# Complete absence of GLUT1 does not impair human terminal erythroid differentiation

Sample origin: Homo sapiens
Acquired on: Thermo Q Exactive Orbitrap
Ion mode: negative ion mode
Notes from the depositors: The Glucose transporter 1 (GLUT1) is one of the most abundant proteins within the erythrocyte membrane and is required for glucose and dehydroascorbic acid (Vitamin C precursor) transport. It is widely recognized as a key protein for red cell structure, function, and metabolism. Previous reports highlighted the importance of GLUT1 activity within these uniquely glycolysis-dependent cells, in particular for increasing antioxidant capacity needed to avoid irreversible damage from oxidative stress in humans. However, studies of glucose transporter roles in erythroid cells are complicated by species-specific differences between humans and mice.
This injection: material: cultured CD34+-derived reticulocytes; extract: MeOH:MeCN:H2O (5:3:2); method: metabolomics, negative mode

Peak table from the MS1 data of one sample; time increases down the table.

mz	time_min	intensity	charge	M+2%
352.856	3.78	5.5e4	1	-
159.893	3.78	5.3e4	-	-
125.899	3.78	4.7e4	-	-
158.892	3.78	3.5e4	-	-
161.893	3.78	3.2e4	-	-
436.200	3.78	3.1e4	-	-
460.244	3.78	2.7e4	-	-
346.056	3.78	1.9e4	-	-
842.553	3.78	1.7e4	-	-
234.936	3.78	1.7e4	-	-
312.898	3.78	1.6e4	-	-
337.796	3.78	1.2e4	-	-
338.795	3.78	1.2e4	-	-
160.892	3.79	5.6e4	-	-
242.872	3.79	5.4e4	-	-
478.167	3.79	3.8e4	-	-
95.979	3.79	3.4e4	-	-
164.894	3.79	3.4e4	-	-
74.960	3.79	2.5e4	-	-
263.475	3.79	1.5e4	-	-
239.871	3.80	5.5e4	-	-
236.870	3.80	5.3e4	-	-
299.044	3.80	3.3e4	-	-
426.022	3.80	3.1e4	-	-
763.560	3.80	2.2e4	1	-
154.974	3.80	1.5e4	-	-
354.319	3.81	3.3e4	-	-
122.022	3.81	2.5e4	-	-
314.336	3.81	2.5e4	-	-
132.922	3.81	1.9e4	-	-
400.223	3.81	1.6e4	-	-
271.228	3.81	1.4e4	-	-
308.916	3.81	1.3e4	-	-
476.219	3.81	1.3e4	-	-
136.897	3.81	1.3e4	-	-
220.955	3.81	1.3e4	-	-
260.917	3.81	1.2e4	-	-
584.357	3.81	1.2e4	-	-
404.257	3.81	1.1e4	-	-
220.887	3.81	1.1e4	-	-
321.081	3.81	1.0e4	-	-
198.931	3.81	8.1e3	-	-
278.929	3.81	6.9e3	-	-
286.934	3.81	6.7e4	-	-
138.909	3.81	4.0e4	-	-
161.099	3.81	3.5e4	-	-
137.995	3.81	3.3e4	-	-
302.908	3.81	3.1e4	-	-
217.853	3.81	3.0e4	-	-
111.007	3.81	2.3e4	-	-
364.877	3.81	1.5e4	-	-
392.257	3.81	1.4e4	-	-
274.353	3.81	1.4e4	-	-
113.950	3.81	1.2e4	-	-
180.951	3.81	1.2e4	-	-
324.890	3.81	1.0e4	-	-
196.982	3.81	9.6e3	-	-
394.867	3.81	9.3e3	-	-
344.918	3.81	9.1e3	-	-
365.310	3.81	8.7e3	-	-
297.243	3.81	8.7e3	-	-
147.029	3.81	6.9e3	-	-
316.880	3.81	6.5e3	-	-
139.909	3.81	5.9e3	-	-
139.974	3.82	2.1e4	-	-
154.883	3.82	1.8e4	-	-
150.888	3.82	1.3e4	-	-
119.000	3.82	8.7e3	-	-
194.939	3.82	8.6e3	-	-
150.988	3.82	6.9e3	-	-
143.034	3.82	6.2e3	-	-
80.010	3.83	1.9e4	-	-
108.020	3.83	9.9e3	-	-
338.894	3.83	8.5e3	-	-
214.939	3.83	7.4e3	-	-
152.967	3.83	7.3e3	-	-
208.994	3.83	5.3e3	-	-
166.983	3.84	1.5e4	-	-
324.919	3.84	1.3e4	-	-
184.985	3.84	1.1e4	-	-
406.273	3.84	9.7e3	-	-
134.924	3.84	8.7e3	-	-
312.908	3.84	6.4e3	-	-
350.861	3.84	5.8e3	-	-
181.946	3.84	5.6e3	-	-
156.920	3.85	3.7e4	-	-
158.924	3.85	2.0e4	-	-
257.925	3.85	1.1e4	-	-
202.938	3.85	7.4e3	-	-
144.065	3.85	5.3e3	-	-
335.902	3.85	4.9e3	-	-
138.940	3.85	4.7e3	-	-
178.972	3.86	3.4e4	-	-
154.927	3.86	2.7e4	-	-
178.883	3.86	2.3e4	-	-
234.913	3.86	1.6e4	-	-
273.883	3.86	1.4e4	-	-
340.924	3.86	1.1e4	-	-
156.924	3.86	9.3e3	-	-
320.861	3.86	5.8e3	-	-
